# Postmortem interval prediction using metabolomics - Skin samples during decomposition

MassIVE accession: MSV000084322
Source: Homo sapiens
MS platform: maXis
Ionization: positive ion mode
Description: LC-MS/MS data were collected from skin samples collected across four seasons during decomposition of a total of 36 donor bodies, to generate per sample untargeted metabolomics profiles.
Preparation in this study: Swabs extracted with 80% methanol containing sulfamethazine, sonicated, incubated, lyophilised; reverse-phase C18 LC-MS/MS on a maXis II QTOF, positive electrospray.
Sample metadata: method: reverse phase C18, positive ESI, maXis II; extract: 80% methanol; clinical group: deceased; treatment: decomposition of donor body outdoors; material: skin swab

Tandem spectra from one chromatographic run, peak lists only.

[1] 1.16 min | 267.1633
mz = [135.1134, 136.0673, 175.1295, 233.0392, 247.0815, 249.1410, 255.0491, 263.0386, 265.1004, 265.2574]
height = [67, 41, 50, 66, 57, 69, 42, 18, 38, 100]

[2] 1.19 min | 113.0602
mz = [95.0495, 113.0586]
height = [8, 100]

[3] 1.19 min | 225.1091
mz = [125.0945, 127.1054, 144.9879, 158.0926, 206.0767, 207.1235, 209.1806, 225.1073]
height = [14, 11, 8, 14, 11, 7, 14, 100]

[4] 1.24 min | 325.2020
mz = [182.9685, 193.0317, 195.0643, 248.2542, 265.0063, 283.2520, 285.0273, 305.1787, 314.1091, 323.0505, 323.2571, 325.2010]
height = [29, 20, 17, 12, 22, 23, 19, 5, 15, 12, 16, 100]

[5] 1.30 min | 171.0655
mz = [97.1066, 107.0498, 131.9978, 139.0327, 155.1103, 157.9244, 161.9886, 162.0054, 171.0690]
height = [25, 12, 12, 30, 19, 19, 12, 19, 100]

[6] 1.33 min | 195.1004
mz = [106.0420, 125.0966, 133.0907, 135.0755, 169.0034, 195.1017]
height = [13, 14, 8, 4, 14, 100]

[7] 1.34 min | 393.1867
mz = [143.0946, 162.9885, 178.0402, 181.0120, 181.0918, 183.1001, 191.0453, 217.0773, 233.0217, 233.0760, 233.1565, 234.0914, 235.0696, 254.1273, 261.1103, 325.1103, 337.1223, 391.1779]
height = [4, 6, 4, 5, 4, 23, 4, 4, 6, 100, 6, 20, 5, 4, 10, 4, 5, 4]

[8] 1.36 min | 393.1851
mz = [113.0437, 149.0041, 183.0996, 184.0991, 232.9964, 233.0314, 233.0783, 234.0542, 234.0843, 234.2354, 234.9663, 235.0623, 261.1063, 267.2644, 277.0651, 323.1579, 331.1212, 332.0709]
height = [4, 3, 13, 4, 4, 6, 100, 4, 11, 3, 3, 5, 6, 3, 2, 2, 3, 3]

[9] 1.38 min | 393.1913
mz = [164.0784, 183.1030, 217.0777, 232.9903, 233.0789, 234.0344, 234.0857, 235.0751, 253.0466, 269.0522, 274.0027, 274.1015, 303.2283, 308.1088, 351.2104, 376.1531, 390.8014]
height = [4, 19, 3, 2, 100, 6, 12, 6, 5, 4, 2, 4, 3, 2, 2, 2, 2]

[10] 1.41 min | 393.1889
mz = [157.0953, 183.0977, 185.0936, 232.9530, 233.0036, 233.0371, 233.0777, 234.0374, 234.0788, 261.1165, 307.1381, 333.0490, 344.9719, 362.2338, 368.0095, 371.1783, 377.3242, 391.2600]
height = [6, 15, 4, 4, 8, 4, 100, 5, 17, 4, 4, 4, 4, 4, 5, 5, 5, 5]

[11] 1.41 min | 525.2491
mz = [150.0512, 211.0641, 243.1011, 267.1237, 269.0489, 317.1953, 321.0310, 337.0177, 337.0964, 338.1098, 364.9934, 365.0714, 365.1369, 366.1385, 366.9982, 367.1348, 383.1195, 431.1690]
height = [4, 4, 4, 4, 4, 3, 3, 3, 6, 4, 5, 14, 100, 13, 5, 9, 4, 6]

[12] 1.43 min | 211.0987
mz = [105.0312, 106.0399, 107.0390, 109.0667, 110.1035, 143.9961, 147.8649, 149.0308, 149.0592, 149.1233, 181.0949, 183.1019, 193.0843, 193.1151]
height = [2, 9, 8, 17, 7, 8, 6, 10, 100, 4, 7, 9, 10, 4]

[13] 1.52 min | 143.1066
mz = [84.9520, 96.0839, 97.1032, 125.0964, 143.1103]
height = [5, 8, 5, 35, 100]

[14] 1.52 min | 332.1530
mz = [143.0968, 149.0610, 150.0578, 163.0506, 182.0000, 301.1734, 311.0288, 315.1210, 316.1007, 318.1471, 330.1543]
height = [13, 100, 6, 9, 7, 7, 9, 7, 6, 4, 6]

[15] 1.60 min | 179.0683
mz = [157.9767, 179.0713]
height = [20, 100]

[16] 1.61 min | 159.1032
mz = [95.0678, 97.0714, 124.0952, 124.9978, 141.0593, 141.0920, 141.9030, 146.9397]
height = [11, 42, 4, 9, 15, 100, 12, 12]

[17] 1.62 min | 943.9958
mz = [146.0569, 365.1136, 405.0901, 433.9655, 475.0821, 503.0759, 566.9171, 570.9390, 635.3754, 662.1133, 663.3030, 663.3399, 686.4313, 691.0934, 722.9567, 925.4929, 941.0416, 943.9991]
height = [13, 8, 7, 10, 7, 5, 7, 11, 9, 8, 6, 7, 9, 9, 8, 8, 7, 100]

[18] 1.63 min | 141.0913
mz = [90.9469, 95.0807, 97.0304, 97.0596, 97.9355, 97.9542, 97.9755, 99.0415, 113.0934, 123.0810, 128.0273, 141.0890]
height = [11, 4, 10, 47, 11, 13, 16, 14, 12, 17, 5, 100]

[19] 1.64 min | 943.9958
mz = [239.0165, 347.8513, 383.0572, 414.1027, 455.1484, 503.1020, 554.9052, 568.6804, 639.1647, 660.1680, 665.3295, 705.1096, 735.2946, 755.1987, 756.8353, 807.0541, 828.9481, 854.9523]
height = [41, 85, 27, 65, 52, 41, 100, 44, 42, 85, 70, 39, 50, 65, 55, 53, 48, 58]

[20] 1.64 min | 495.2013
mz = [157.1002, 181.0852, 223.0140, 234.0813, 285.0522, 285.0792, 311.2763, 317.1149, 331.0438, 335.1721, 336.0552, 337.0275, 337.1037, 338.1070, 338.1507, 339.0674, 339.1069, 339.2260]
height = [4, 4, 4, 4, 3, 3, 4, 3, 3, 3, 3, 13, 100, 34, 3, 4, 5, 3]

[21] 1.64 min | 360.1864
mz = [140.0536, 155.0646, 163.0752, 164.0811, 180.0962, 183.1017, 199.0463, 233.0311, 233.0712, 238.0500, 243.0630, 297.1376, 315.0655, 338.8691, 343.1648, 345.1726, 358.1483, 358.2518]
height = [11, 9, 100, 43, 9, 11, 11, 15, 11, 9, 11, 12, 13, 11, 13, 12, 9, 10]

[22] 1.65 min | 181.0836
mz = [95.0913, 113.9612, 157.9714, 159.9774, 165.0966, 179.0601, 181.0823]
height = [3, 2, 2, 2, 2, 1, 100]

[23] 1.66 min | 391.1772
mz = [149.0171, 183.0848, 195.0630, 195.1505, 215.0641, 233.0470, 233.0820, 234.0314, 234.0806, 235.8352, 251.0693, 253.0601, 253.1485, 265.0881, 279.1718, 327.1568, 329.0368, 371.0617]
height = [8, 3, 8, 10, 7, 20, 100, 14, 17, 2, 5, 5, 6, 8, 4, 5, 6, 7]

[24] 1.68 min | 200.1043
mz = [111.0481, 155.0532, 155.0698, 156.1155, 164.1577, 181.0917, 183.0459, 200.1073]
height = [5, 8, 19, 10, 11, 5, 12, 100]

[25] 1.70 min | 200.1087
mz = [93.0601, 94.0654, 95.0513, 95.0748, 107.0473, 116.9607, 121.0980, 123.0455, 135.0760, 153.0471, 153.0898, 155.0685, 163.1488, 183.0321, 188.9331, 190.0735, 192.9914, 200.1097]
height = [7, 9, 8, 4, 8, 7, 6, 9, 5, 6, 6, 7, 4, 7, 4, 6, 4, 100]

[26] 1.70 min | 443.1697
mz = [179.0749, 199.0514, 203.0662, 232.1686, 232.9445, 232.9828, 233.0298, 233.0820, 234.0773, 235.0829, 253.1013, 255.1224, 285.1993, 304.9500, 333.1414, 341.0453, 399.0920, 417.2589]
height = [17, 12, 12, 12, 13, 11, 9, 100, 23, 11, 16, 17, 16, 13, 15, 10, 10, 11]

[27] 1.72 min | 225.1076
mz = [161.1250, 163.1426, 193.0542, 225.1095]
height = [6, 3, 10, 100]

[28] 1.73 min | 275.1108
mz = [120.0157, 167.0318, 181.0535, 209.0716, 221.1276, 248.0539, 253.0151, 275.1109]
height = [4, 13, 13, 11, 17, 13, 8, 100]

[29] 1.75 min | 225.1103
mz = [90.9750, 139.0755, 154.1246, 165.0421, 165.1175, 191.0786, 191.1153]
height = [70, 78, 81, 58, 100, 75, 72]

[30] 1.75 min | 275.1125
mz = [180.0306, 183.0266, 194.9834, 209.0459, 217.0967, 226.0685, 239.0860, 258.9731, 259.1834]
height = [90, 14, 21, 62, 100, 47, 53, 34, 68]

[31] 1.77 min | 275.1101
mz = [162.9826, 179.0480, 183.0648, 185.0498, 197.0055, 208.9623, 211.0712, 217.1060, 217.1985, 230.0456, 235.0919, 255.0699, 255.1096, 275.1128]
height = [5, 8, 10, 3, 8, 4, 6, 6, 7, 5, 7, 4, 8, 100]

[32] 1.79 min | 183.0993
mz = [95.0847, 99.0772, 119.1327, 125.0715, 131.9738, 133.0243, 141.9559, 158.0805, 159.9388, 159.9712, 167.0646, 167.0965, 177.9820, 181.0380, 183.0987]
height = [7, 3, 1, 4, 2, 3, 2, 2, 4, 14, 4, 4, 4, 3, 100]

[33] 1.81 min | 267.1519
mz = [127.0773, 137.1006, 155.1040, 181.0454, 206.9945, 209.0743, 223.1336, 232.0204, 243.0563, 249.1348, 251.1103, 255.0462, 259.0883, 265.0608, 265.1386, 265.2676]
height = [36, 80, 58, 70, 92, 39, 62, 35, 59, 56, 68, 42, 65, 57, 56, 100]

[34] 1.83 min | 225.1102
mz = [95.0444, 105.0426, 117.9861, 195.1078, 208.9503, 209.1255, 225.1124]
height = [17, 11, 3, 10, 8, 8, 100]

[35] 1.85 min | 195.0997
mz = [177.1158]
height = [100]

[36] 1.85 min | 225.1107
mz = [101.0585, 105.0332, 139.0763, 207.0951, 208.1037, 215.0199, 225.1106]
height = [6, 9, 3, 9, 8, 9, 100]

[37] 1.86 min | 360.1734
mz = [105.0164, 127.0339, 150.0542, 163.0781, 164.0621, 164.0851, 181.0079, 181.0550, 181.0940, 185.0316, 199.0680, 243.0191, 262.8334, 313.0633, 319.1426, 339.9532, 343.1489, 344.1692]
height = [14, 15, 13, 100, 27, 28, 7, 12, 14, 11, 23, 14, 12, 16, 15, 8, 26, 6]

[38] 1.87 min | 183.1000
mz = [85.0660, 99.0423, 123.0875, 133.0245, 141.9631, 155.0840, 159.9667, 160.9751, 165.0591, 165.0929, 166.0881, 167.1058, 177.9701, 183.0991]
height = [13, 10, 10, 24, 10, 5, 31, 9, 3, 8, 12, 8, 10, 100]

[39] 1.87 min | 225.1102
mz = [95.0903, 100.0830, 105.0394, 125.0634, 139.0828, 159.9751, 162.0124, 172.1240, 179.0911, 207.1049, 207.1367, 209.0822, 209.1509, 209.8132, 225.1104]
height = [2, 7, 2, 7, 4, 9, 5, 6, 6, 10, 10, 7, 8, 3, 100]

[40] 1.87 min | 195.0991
mz = [99.0704, 149.0947, 155.0653, 178.0812, 195.0960]
height = [9, 10, 11, 5, 100]

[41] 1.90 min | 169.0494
mz = [95.0452, 126.0284, 141.0509, 152.0657, 153.0879, 169.0525]
height = [16, 18, 13, 15, 22, 100]

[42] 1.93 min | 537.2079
mz = [117.0555, 223.0911, 225.1092, 261.1109, 305.0089, 325.2133, 336.1999, 337.0329, 337.1047, 338.1088, 339.1178, 365.0985, 365.1450]
height = [2, 10, 13, 2, 2, 3, 2, 5, 100, 23, 2, 3, 3]

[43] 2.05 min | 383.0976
mz = [95.0781, 151.1177, 181.0698, 201.0474, 223.0976, 225.0699, 231.0533, 233.0543, 233.0828, 239.0651, 255.1211, 269.0882, 283.1165, 285.1984, 345.1967, 366.1806, 381.0962, 383.0926]
height = [14, 12, 7, 11, 24, 12, 13, 10, 21, 11, 9, 9, 12, 8, 8, 8, 8, 100]

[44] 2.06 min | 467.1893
mz = [183.0438, 199.0172, 260.0609, 261.1139, 262.1344, 265.1232, 265.1469, 267.1083, 268.1147, 269.1418, 291.0619, 309.0917, 321.0925, 323.1260, 348.1148, 406.1111, 445.0078, 467.1912]
height = [6, 4, 5, 4, 6, 4, 5, 6, 5, 4, 5, 6, 5, 7, 4, 5, 4, 100]

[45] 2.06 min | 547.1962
mz = [153.0438, 233.0821, 234.1720, 307.1569, 337.0319, 337.1058, 338.1111, 339.0906, 339.1193, 387.1575, 389.1251]
height = [2, 18, 2, 2, 8, 100, 34, 2, 4, 3, 2]

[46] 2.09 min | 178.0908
mz = [160.0539, 160.0748, 161.0809, 178.0927]
height = [10, 25, 4, 100]

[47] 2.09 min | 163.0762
mz = [105.0114, 105.0344, 116.0782, 163.0787]
height = [5, 13, 5, 100]

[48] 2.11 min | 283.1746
mz = [89.0592, 111.0436, 133.0759, 133.0894, 161.0565, 179.0042, 181.1638, 191.1909, 239.0877, 247.2321, 257.0333, 263.2217, 265.1022, 265.2538, 266.2339, 266.2678, 267.0276, 281.1322]
height = [45, 37, 39, 45, 46, 40, 48, 55, 43, 100, 40, 36, 79, 63, 43, 46, 35, 72]

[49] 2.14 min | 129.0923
mz = [83.0849, 84.0884, 87.0789, 111.0802, 129.0941]
height = [15, 6, 11, 100, 58]

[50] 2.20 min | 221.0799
mz = [121.0947, 123.0467, 151.0782, 161.1429, 169.0772, 181.0721, 184.1366, 185.9270, 197.0053, 198.0544, 203.1069, 204.1489, 204.9960, 221.0821]
height = [4, 5, 4, 3, 6, 3, 3, 4, 2, 2, 2, 4, 2, 100]

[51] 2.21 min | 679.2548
mz = [337.1078, 338.1142, 365.1378, 366.1378, 367.1407]
height = [50, 6, 100, 22, 5]

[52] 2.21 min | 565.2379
mz = [212.0807, 225.1125, 237.0585, 251.1263, 252.1127, 253.1220, 257.0514, 279.0594, 283.1577, 325.1621, 329.1332, 337.1062, 338.1186, 365.1364, 366.1393, 403.0942, 438.9089, 563.1287]
height = [6, 5, 6, 100, 15, 5, 5, 6, 7, 9, 7, 24, 15, 47, 12, 6, 5, 12]

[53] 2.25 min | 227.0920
mz = [113.0597, 149.0025, 149.0941, 153.0678, 167.0705, 173.0212, 178.0691, 196.0712, 197.0688, 199.0476, 204.9738, 209.0843, 209.1114, 210.0857, 210.1569, 211.1001, 225.1029, 227.0945]
height = [10, 13, 10, 9, 33, 12, 21, 10, 9, 12, 9, 31, 12, 12, 9, 30, 14, 100]

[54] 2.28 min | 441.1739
mz = [126.0974, 149.0410, 150.0662, 215.0971, 217.0816, 233.0190, 233.0782, 234.0753, 239.0712, 241.1452, 250.1158, 251.1255, 291.0824, 307.0905, 399.0894, 407.1272, 426.1166, 441.1764]
height = [5, 3, 3, 3, 3, 3, 29, 4, 6, 3, 3, 4, 3, 3, 3, 3, 3, 100]

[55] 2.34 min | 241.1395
mz = [83.0824, 105.0386, 107.0864, 111.0854, 125.0974, 126.0649, 163.0486, 164.0699, 171.1053, 182.1225, 183.0779, 190.9998, 205.1049, 215.0174, 222.0803, 223.1363, 224.1195, 241.1418]
height = [7, 18, 5, 9, 7, 7, 5, 5, 4, 5, 6, 5, 5, 4, 6, 6, 5, 100]

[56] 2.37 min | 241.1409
mz = [97.0262, 99.0754, 105.0310, 105.0655, 109.0704, 116.9641, 137.0950, 153.0905, 164.0034, 183.0696, 207.1329, 223.1343, 224.1320, 224.1924, 225.1101, 225.1523, 226.8400, 241.1427]
height = [4, 5, 4, 6, 6, 5, 7, 4, 5, 3, 5, 4, 7, 5, 5, 2, 5, 100]

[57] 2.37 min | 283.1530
mz = [83.0497, 97.0642, 135.1208, 137.1321, 139.1084, 149.0991, 167.1230, 173.0997, 211.0965, 215.0190, 265.1201, 265.2590, 266.1429, 266.2536, 267.1321, 267.1491, 281.1406, 283.1495]
height = [11, 13, 11, 12, 13, 12, 13, 12, 11, 11, 12, 19, 19, 11, 12, 14, 18, 100]

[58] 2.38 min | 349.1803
mz = [161.9902, 163.0844, 169.1300, 177.0391, 185.0527, 207.1406, 209.0823, 217.0831, 261.0584, 283.1045, 303.0753, 305.1180, 313.1056, 313.1414, 331.1299, 333.1228, 347.1317, 349.1757]
height = [11, 18, 12, 11, 10, 10, 20, 14, 12, 12, 11, 10, 11, 10, 10, 12, 17, 100]

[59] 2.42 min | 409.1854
mz = [99.0435, 154.0550, 163.0881, 181.0863, 189.1358, 203.0515, 209.0755, 211.0973, 224.9933, 237.1125, 243.0450, 249.1520, 250.0762, 251.1198, 311.0779, 361.0795, 407.1924, 409.1890]
height = [6, 7, 6, 6, 4, 4, 8, 4, 4, 8, 5, 5, 9, 5, 5, 4, 26, 100]

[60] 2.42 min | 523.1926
mz = [168.9827, 169.0353, 177.0127, 181.0442, 207.0808, 209.0751, 283.1448, 303.0938, 309.1221, 337.1034, 338.1153, 341.1306, 344.1608, 366.1402, 377.8712, 408.0616, 424.4075, 490.0061]
height = [9, 7, 9, 6, 6, 11, 21, 6, 5, 100, 24, 7, 6, 9, 6, 7, 8, 6]
